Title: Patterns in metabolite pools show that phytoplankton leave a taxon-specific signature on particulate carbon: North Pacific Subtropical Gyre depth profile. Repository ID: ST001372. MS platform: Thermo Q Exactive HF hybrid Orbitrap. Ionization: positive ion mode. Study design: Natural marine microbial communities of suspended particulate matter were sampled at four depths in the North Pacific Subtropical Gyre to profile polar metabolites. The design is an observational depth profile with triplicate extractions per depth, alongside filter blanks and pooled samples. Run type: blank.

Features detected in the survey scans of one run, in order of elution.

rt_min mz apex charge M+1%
10.95 197.020 1.3e5 - -
10.95 438.380 2.1e5 1 31
10.95 443.335 5.3e4 1 26
10.96 421.353 4.7e4 - -
10.97 303.884 7.8e4 - -
10.97 399.309 5.1e4 - -
10.98 170.469 5.2e4 - -
10.98 394.353 2.9e5 1 23
10.98 195.123 1.7e5 1 9
10.98 297.243 1.4e5 1 17
10.98 377.327 1.4e5 1 20
10.98 190.983 7.5e4 - -
10.98 508.829 5.2e4 - -
10.98 211.004 4.6e4 - -
10.99 788.538 5.4e4 - -
11.00 350.327 1.6e5 1 20
11.00 355.282 7.6e4 1 25
11.00 519.220 6.6e4 1 29
11.00 109.524 5.9e4 - -
11.01 311.283 9.9e4 1 21
11.02 310.276 7.6e4 - -
11.02 329.293 4.7e4 - -
11.03 196.048 3.7e5 2 16
11.03 208.575 3.4e5 2 18
11.03 427.285 6.6e4 1 32
11.03 94.546 6.6e4 - -
11.03 294.000 4.7e4 - -
11.04 195.123 1.2e5 - -
11.05 185.115 1.6e5 - -
11.06 95.050 9.0e4 - -
11.06 330.248 8.2e4 1 21
11.06 165.983 8.0e4 - -
11.06 348.259 2.8e5 1 23
11.07 195.123 1.3e5 - -
11.07 401.290 7.9e4 1 23
11.07 209.077 6.5e4 - -
11.08 195.020 1.7e5 - -
11.08 216.096 4.8e4 - -
11.10 319.054 6.1e4 - -
11.10 195.123 1.1e5 - -
11.13 143.061 2.3e5 - -
11.13 332.264 2.0e5 1 25
11.13 350.274 8.9e4 1 24
11.13 311.283 1.0e5 1 15
11.13 310.276 8.3e4 - -
11.13 329.293 7.0e4 - -
11.14 94.547 6.0e4 - -
11.15 178.991 9.5e4 - -
11.16 195.123 1.8e5 - -
11.16 136.062 2.3e5 - -
11.16 141.047 1.1e5 - -
11.18 195.123 1.1e5 - -
11.20 340.285 2.6e5 1 20
11.22 299.258 3.1e5 1 20
11.22 123.545 7.8e4 - -
11.22 94.547 6.5e4 - -
11.22 209.077 5.3e4 - -
11.24 195.123 1.1e5 - -
11.25 846.579 5.0e4 1 49
11.25 95.050 7.3e4 - -
11.28 332.263 3.5e5 1 22
11.28 350.274 1.8e5 1 23
11.28 496.421 1.1e5 1 30
11.28 94.546 5.9e4 - -
11.29 195.123 1.1e5 - -
11.29 111.024 5.3e4 - -
11.31 452.395 2.4e5 1 24
11.31 301.216 7.1e4 - -
11.31 457.350 6.8e4 1 26
11.31 435.368 4.6e4 - -
11.34 195.123 1.2e5 - -
11.35 408.369 2.6e5 1 24
11.35 413.324 5.2e4 1 18
11.35 391.342 8.4e4 1 26
11.37 364.342 7.8e4 1 22
11.37 94.546 6.3e4 - -
11.39 95.050 6.3e4 - -
11.42 130.522 1.3e5 - -
11.42 224.012 4.1e5 - -
11.42 195.123 1.4e5 - -
11.42 403.233 4.9e4 - -
11.43 387.253 9.5e4 1 29
11.44 199.988 4.3e5 - -
11.45 90.009 4.9e4 - -
11.46 195.123 1.2e5 - -
11.48 94.546 6.7e4 - -
11.50 95.050 8.3e4 - -
11.51 199.988 4.2e5 - -
11.51 554.427 5.0e4 - -
11.51 216.096 5.5e4 - -
11.54 188.564 7.6e4 - -
11.54 510.401 5.8e4 - -
11.56 169.141 6.3e4 - -
11.57 196.550 4.7e4 - -
11.59 110.519 1.8e5 - -
11.59 209.077 5.9e4 - -
11.60 466.375 5.3e4 - -
11.64 195.123 1.1e5 - -
11.64 315.196 5.3e4 - -
11.66 422.348 6.4e4 - -
11.66 346.210 1.6e5 1 24
11.67 194.118 4.6e5 - -
11.67 362.183 4.0e5 1 21
11.67 361.175 5.5e4 - -
11.67 214.635 4.9e4 - -
11.70 307.257 4.9e5 - -
11.70 256.264 2.5e5 1 15
11.70 290.253 2.4e5 1 23
11.70 313.144 1.7e5 - -
11.70 195.123 1.5e5 1 10
11.70 299.258 9.4e4 - -
11.70 163.075 9.4e4 - -
11.70 95.050 8.5e4 - -
11.70 91.055 7.8e4 - -
11.70 255.232 6.3e4 - -
11.70 219.138 5.7e4 - -
11.70 306.251 5.5e4 - -
11.70 297.243 5.3e4 - -
11.70 272.242 4.7e4 - -
11.70 317.314 9.3e4 1 24
11.70 284.295 5.7e4 1 24
11.72 195.123 9.1e4 - -
11.74 378.322 5.1e4 1 24
11.78 476.280 1.4e5 1 21
11.78 481.235 7.7e4 1 26
11.78 284.331 6.6e4 1 20
11.79 441.242 1.5e5 1 19
11.79 504.311 1.2e5 1 24
11.79 459.253 5.2e4 - -
11.79 94.546 5.4e4 - -
11.80 199.988 3.9e5 - -
11.84 308.263 2.8e5 1 20
11.84 188.564 5.5e4 - -
11.85 94.546 6.5e4 - -
11.85 169.141 5.5e4 - -
11.86 95.050 5.3e4 - -
11.88 308.263 3.1e5 1 19
11.90 519.370 6.4e4 2 59
11.90 425.288 3.2e5 1 24
11.90 420.332 2.7e5 1 25
11.90 409.314 1.4e5 1 22
11.90 403.306 1.1e5 1 23
11.90 171.138 9.7e4 1 13
11.90 448.364 6.5e4 1 23
11.92 94.546 6.6e4 - -
11.93 215.980 1.2e5 - -
11.93 95.050 5.7e4 - -
11.94 313.298 2.0e5 1 10
11.94 312.292 1.7e5 - -
11.94 367.218 7.7e4 1 21
11.95 311.285 7.6e4 - -
11.96 270.316 7.2e4 1 19
11.96 95.050 5.3e4 - -
11.98 156.991 1.1e5 - -
11.98 188.564 5.3e4 - -
12.01 195.123 9.1e4 - -
12.01 95.050 5.7e4 - -
12.03 334.279 1.6e5 1 22
12.08 199.988 3.7e5 - -
12.08 95.050 6.1e4 - -
12.08 548.391 9.5e4 2 56
12.08 132.035 5.8e4 - -
12.09 94.546 7.0e4 - -
12.11 131.035 1.6e5 - -
12.11 604.385 1.5e5 1 44
12.11 593.367 1.2e5 1 35
12.12 609.341 1.6e5 1 39
12.13 188.564 5.2e4 - -
12.13 169.141 6.0e4 - -
12.13 108.023 5.3e4 - -
12.14 130.035 1.4e5 - -
12.14 172.957 1.1e5 - -
12.14 94.546 7.1e4 - -
12.16 140.011 9.0e4 - -
12.17 95.050 5.6e4 - -
12.18 430.390 4.7e4 1 22
12.19 223.989 3.5e5 - -
12.24 577.412 1.1e5 2 70
12.28 271.275 2.8e5 1 17
12.31 95.050 5.2e4 - -
12.38 284.295 7.5e4 1 18
12.38 95.050 5.7e4 - -
12.40 606.433 1.2e5 2 71
12.45 95.050 5.5e4 - -
12.50 199.988 3.4e5 - -
12.51 94.546 7.3e4 - -
12.54 635.454 1.5e5 2 63
12.54 554.177 6.6e4 1 40
12.59 94.547 6.0e4 - -
12.66 216.096 4.6e4 - -
12.67 95.050 5.3e4 - -
12.68 664.475 1.3e5 2 75
12.73 384.348 1.9e5 1 27
12.73 338.342 1.0e5 1 23
12.73 94.546 6.4e4 - -
12.73 429.406 4.6e4 1 29
12.78 95.050 4.7e4 - -
12.80 129.536 1.0e5 - -
12.81 156.991 9.2e4 - -
12.82 693.495 1.3e5 2 75
